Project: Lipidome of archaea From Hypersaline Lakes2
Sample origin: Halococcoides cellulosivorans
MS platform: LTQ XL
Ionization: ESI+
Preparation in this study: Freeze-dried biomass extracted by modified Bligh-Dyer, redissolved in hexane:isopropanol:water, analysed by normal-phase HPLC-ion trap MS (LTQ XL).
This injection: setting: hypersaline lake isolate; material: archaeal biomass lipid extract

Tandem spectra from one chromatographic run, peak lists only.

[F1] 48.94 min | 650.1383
133.113 60; 177.187 73; 199.212 80; 207.789 121; 221.154 118; 251.827 176; 265.222 58; 272.920 59; 295.710 114; 309.361 51; 339.374 63; 354.818 110; 376.998 70; 462.335 57; 481.167 64; 494.174 67; 502.490 59; 506.348 48; 516.490 178; 525.077 999; 526.098 123; 535.378 49; 596.986 55; 603.579 56; 606.224 153; 608.530 47; 628.143 178; 629.009 48

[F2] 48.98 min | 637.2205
177.209 117; 199.229 78; 221.221 161; 243.200 76; 251.803 138; 265.296 80; 273.760 98; 283.285 44; 295.734 82; 309.221 57; 313.340 108; 318.022 52; 319.844 114; 341.853 260; 357.158 130; 363.665 142; 385.719 143; 427.358 34; 451.771 39; 471.878 40; 480.922 80; 516.519 103; 524.981 999; 533.321 38; 571.206 45; 593.248 102; 606.457 46; 615.044 84

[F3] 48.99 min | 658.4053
221.212 108; 251.768 166; 265.211 87; 273.734 112; 275.194 45; 309.368 80; 317.772 79; 354.665 83; 377.022 166; 383.327 93; 384.350 45; 398.790 114; 420.788 83; 465.065 47; 471.895 55; 516.280 90; 525.136 768; 526.066 126; 596.672 45; 606.031 141; 628.214 182; 641.378 105; 642.145 70; 647.406 105; 648.181 90; 649.260 311; 650.062 999; 650.774 432

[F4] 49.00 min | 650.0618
177.179 108; 207.760 46; 221.227 185; 223.177 50; 229.741 104; 265.244 137; 273.841 184; 317.948 53; 354.888 110; 377.003 119; 382.688 81; 397.221 61; 398.306 62; 420.841 66; 471.842 45; 502.998 97; 507.876 59; 516.252 155; 524.865 999; 525.583 239; 530.689 103; 535.831 88; 574.914 46; 605.797 208; 616.231 51; 617.737 46; 628.151 184; 639.011 51

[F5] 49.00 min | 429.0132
235.100 999; 269.307 42; 336.400 65; 366.305 50; 381.299 35; 382.306 199; 383.701 141; 384.390 460; 385.375 119; 409.419 51; 411.337 118; 412.236 153

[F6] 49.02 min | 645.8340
177.210 40; 221.261 38; 251.874 54; 265.212 33; 273.796 57; 295.812 32; 309.328 30; 313.272 47; 342.021 71; 357.304 48; 363.807 56; 386.011 77; 407.945 44; 524.899 170; 525.611 128; 592.937 45; 593.709 46; 615.203 70; 628.235 55; 637.173 999; 638.220 77

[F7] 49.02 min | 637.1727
177.166 194; 199.225 103; 207.844 50; 221.169 230; 221.951 45; 251.934 185; 265.289 136; 273.705 133; 313.391 76; 319.841 162; 341.958 250; 357.290 151; 363.788 204; 386.004 88; 427.960 57; 429.966 60; 451.691 51; 473.941 44; 481.336 53; 493.782 48; 516.197 74; 525.053 999; 526.263 68; 571.135 70; 577.315 77; 593.146 262; 614.929 181; 615.586 124

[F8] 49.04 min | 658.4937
177.151 100; 265.181 70; 273.828 111; 309.355 59; 317.988 45; 339.290 66; 353.425 39; 354.785 79; 376.792 61; 377.432 56; 398.808 80; 406.160 43; 421.018 46; 525.107 712; 526.065 119; 597.138 47; 606.414 176; 628.223 129; 629.157 46; 635.413 37; 639.339 41; 640.750 85; 641.493 60; 647.424 129; 648.325 118; 649.164 203; 650.012 999; 650.719 464

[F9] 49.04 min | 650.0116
177.224 99; 207.948 50; 221.158 100; 229.807 182; 243.171 61; 251.777 159; 265.274 62; 273.752 262; 275.234 75; 282.243 43; 284.230 60; 317.728 63; 352.787 67; 354.835 110; 375.957 63; 376.809 81; 398.875 58; 450.480 51; 481.225 70; 503.004 63; 516.535 136; 525.045 999; 525.946 42; 535.550 84; 574.739 55; 603.534 90; 605.755 102; 628.038 215

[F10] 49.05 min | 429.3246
143.147 32; 235.070 999; 269.144 43; 366.320 56; 382.281 158; 384.346 473; 385.390 120; 410.416 46; 411.359 103; 412.223 139

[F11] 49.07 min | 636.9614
177.228 145; 221.207 208; 243.237 136; 251.714 277; 265.247 112; 309.251 83; 313.310 119; 317.979 97; 319.992 105; 326.382 62; 341.820 234; 353.224 54; 357.245 198; 363.822 190; 385.843 78; 397.262 52; 419.512 53; 480.708 65; 503.091 62; 516.447 162; 517.450 50; 525.016 999; 526.066 96; 577.397 49; 583.883 55; 592.950 245; 593.617 67; 615.143 188

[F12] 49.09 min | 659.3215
133.143 30; 221.216 58; 229.932 54; 265.307 49; 273.890 102; 309.316 36; 317.823 54; 353.244 33; 354.981 38; 377.050 77; 383.356 40; 398.679 47; 399.433 42; 421.009 39; 443.052 33; 471.950 31; 516.618 43; 524.828 278; 525.649 178; 596.851 38; 606.181 67; 628.288 62; 641.197 86; 642.221 42; 648.246 51; 649.260 255; 649.987 999; 650.782 797

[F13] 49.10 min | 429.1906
217.210 32; 235.149 999; 269.185 35; 336.386 92; 366.285 49; 381.201 31; 382.375 168; 384.184 495; 385.239 107; 409.194 33; 411.290 114; 412.318 117

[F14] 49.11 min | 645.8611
177.137 57; 221.216 60; 229.740 45; 251.839 96; 265.280 43; 273.711 51; 295.760 55; 309.322 36; 313.323 42; 317.899 33; 320.022 34; 341.999 92; 357.288 64; 363.934 92; 385.715 49; 407.880 60; 516.175 38; 524.901 241; 525.574 164; 593.249 93; 615.647 41; 627.233 59; 628.356 33; 629.314 45; 637.024 999; 637.699 465

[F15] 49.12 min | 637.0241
133.112 84; 221.222 228; 229.790 148; 243.237 128; 265.193 212; 295.758 63; 309.249 85; 313.373 110; 319.770 191; 342.026 308; 357.331 200; 361.857 63; 363.958 433; 385.908 164; 397.202 122; 419.505 61; 430.090 72; 436.698 64; 502.919 93; 516.619 214; 518.186 67; 525.051 999; 526.057 63; 571.028 79; 577.340 70; 593.086 208; 593.800 87; 615.210 380

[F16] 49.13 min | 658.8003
177.206 53; 221.228 55; 229.773 59; 251.744 49; 265.302 32; 273.853 64; 309.313 34; 317.922 39; 339.307 45; 354.949 50; 376.790 56; 383.387 65; 420.962 36; 471.997 32; 516.159 40; 524.942 297; 525.562 169; 605.865 46; 606.778 63; 628.202 72; 641.347 57; 642.222 57; 647.797 81; 649.212 259; 650.244 999; 651.287 88

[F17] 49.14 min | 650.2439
177.134 37; 221.227 136; 243.287 58; 251.798 113; 265.027 42; 282.248 34; 295.817 135; 339.385 66; 353.320 54; 354.718 89; 377.180 74; 383.387 49; 396.903 45; 398.813 43; 420.692 86; 443.174 37; 481.192 39; 516.465 78; 525.068 999; 550.527 54; 583.925 49; 603.583 64; 605.119 84; 606.215 157; 607.045 38; 627.925 80; 628.683 40; 635.511 33

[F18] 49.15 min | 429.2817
235.190 999; 269.263 64; 366.333 53; 382.310 150; 384.101 463; 385.310 113; 409.263 33; 411.314 143; 412.173 134

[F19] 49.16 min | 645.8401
133.062 33; 177.173 54; 229.816 60; 265.198 48; 273.750 89; 309.287 39; 313.351 66; 317.738 50; 319.849 45; 341.973 109; 353.261 32; 357.288 66; 363.940 144; 385.958 104; 407.744 42; 516.432 58; 525.097 484; 526.109 69; 584.112 49; 593.215 121; 615.249 129; 627.288 46; 628.300 85; 629.141 52; 636.975 999; 637.686 617; 638.732 30

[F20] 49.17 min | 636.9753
207.783 99; 221.198 255; 243.076 57; 265.247 149; 273.794 187; 295.823 102; 309.215 61; 313.273 108; 319.900 297; 326.347 53; 341.866 267; 357.323 169; 363.931 460; 385.834 130; 397.271 45; 405.716 76; 407.823 124; 503.245 73; 516.610 148; 525.054 999; 526.188 55; 549.123 63; 568.580 50; 583.727 51; 593.185 233; 614.987 196; 615.768 85; 621.257 58

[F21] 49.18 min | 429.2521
235.132 999; 269.160 42; 366.379 35; 381.236 30; 382.313 149; 383.402 74; 384.370 358; 385.341 95; 409.189 45; 410.200 32; 411.308 135; 412.254 134

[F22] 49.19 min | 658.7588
177.186 52; 221.273 47; 229.793 45; 251.879 82; 265.252 40; 273.694 48; 295.994 55; 340.175 32; 376.745 52; 377.773 34; 443.224 32; 524.918 296; 525.617 186; 606.107 58; 607.250 48; 628.704 33; 639.393 42; 640.629 59; 641.719 73; 642.660 39; 647.784 54; 649.112 207; 650.232 999; 651.240 133

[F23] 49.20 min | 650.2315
221.234 239; 229.772 177; 243.219 43; 265.123 79; 272.708 40; 273.729 150; 277.136 44; 295.750 86; 309.327 77; 326.339 55; 355.105 123; 355.904 40; 376.697 127; 397.187 42; 405.866 41; 421.248 60; 441.383 62; 449.767 42; 464.916 38; 480.922 68; 487.139 39; 506.614 75; 516.562 85; 525.080 999; 605.288 57; 606.198 115; 617.614 42; 628.040 96

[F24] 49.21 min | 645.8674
177.121 44; 221.221 50; 229.816 32; 265.271 33; 273.855 55; 295.776 66; 313.349 47; 319.661 30; 341.945 80; 357.268 63; 364.021 103; 385.724 59; 386.476 35; 406.144 39; 407.673 37; 429.959 37; 480.930 34; 525.024 321; 526.080 72; 583.845 31; 593.263 111; 615.174 75; 627.164 40; 628.237 64; 629.217 42; 636.958 999; 637.681 458

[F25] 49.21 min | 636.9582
133.176 72; 177.222 115; 229.777 265; 243.176 131; 251.757 262; 273.820 166; 282.350 72; 309.375 123; 313.295 145; 317.925 75; 319.795 123; 341.898 386; 353.314 109; 357.290 190; 363.929 306; 385.901 246; 405.897 66; 480.747 80; 516.410 89; 525.017 999; 577.242 81; 578.392 53; 593.195 249; 606.045 54; 608.625 102; 615.196 132; 615.893 64; 626.837 93

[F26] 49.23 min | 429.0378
235.103 999; 269.124 49; 336.406 73; 366.320 69; 381.325 45; 382.319 166; 384.352 381; 385.329 69; 409.244 43; 410.169 54; 411.234 118; 412.219 140

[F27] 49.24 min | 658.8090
177.193 69; 221.205 63; 251.729 50; 309.231 39; 317.665 40; 339.265 41; 340.163 39; 354.756 33; 376.953 55; 383.335 46; 399.057 45; 406.372 51; 420.905 34; 427.962 33; 516.291 34; 524.850 239; 525.591 182; 606.209 43; 607.202 40; 628.096 40; 635.389 34; 639.713 39; 640.841 66; 641.723 56; 648.066 72; 649.160 189; 650.224 999; 651.283 180

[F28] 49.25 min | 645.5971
177.194 50; 221.237 56; 229.889 38; 251.767 60; 265.309 37; 273.782 63; 295.795 54; 313.330 44; 317.847 41; 320.013 42; 341.766 56; 357.240 49; 363.920 68; 385.889 57; 407.993 42; 516.453 38; 525.077 367; 526.025 60; 593.166 102; 615.145 77; 627.154 59; 628.166 49; 629.148 37; 637.143 999; 638.069 46

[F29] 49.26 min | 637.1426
221.274 278; 229.799 131; 243.232 120; 251.824 176; 265.244 89; 273.803 325; 309.268 130; 313.225 115; 320.016 87; 341.861 282; 353.238 84; 357.289 138; 358.226 63; 363.926 317; 385.753 180; 397.268 126; 419.335 73; 420.942 67; 480.450 72; 503.106 63; 516.549 72; 524.818 999; 525.733 183; 577.392 111; 593.156 394; 615.129 185; 626.708 67; 628.027 69

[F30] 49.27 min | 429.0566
235.057 999; 269.219 43; 366.228 63; 381.172 33; 382.236 169; 383.305 58; 384.297 438; 385.416 98; 409.338 52; 410.296 41; 411.253 108; 412.214 134
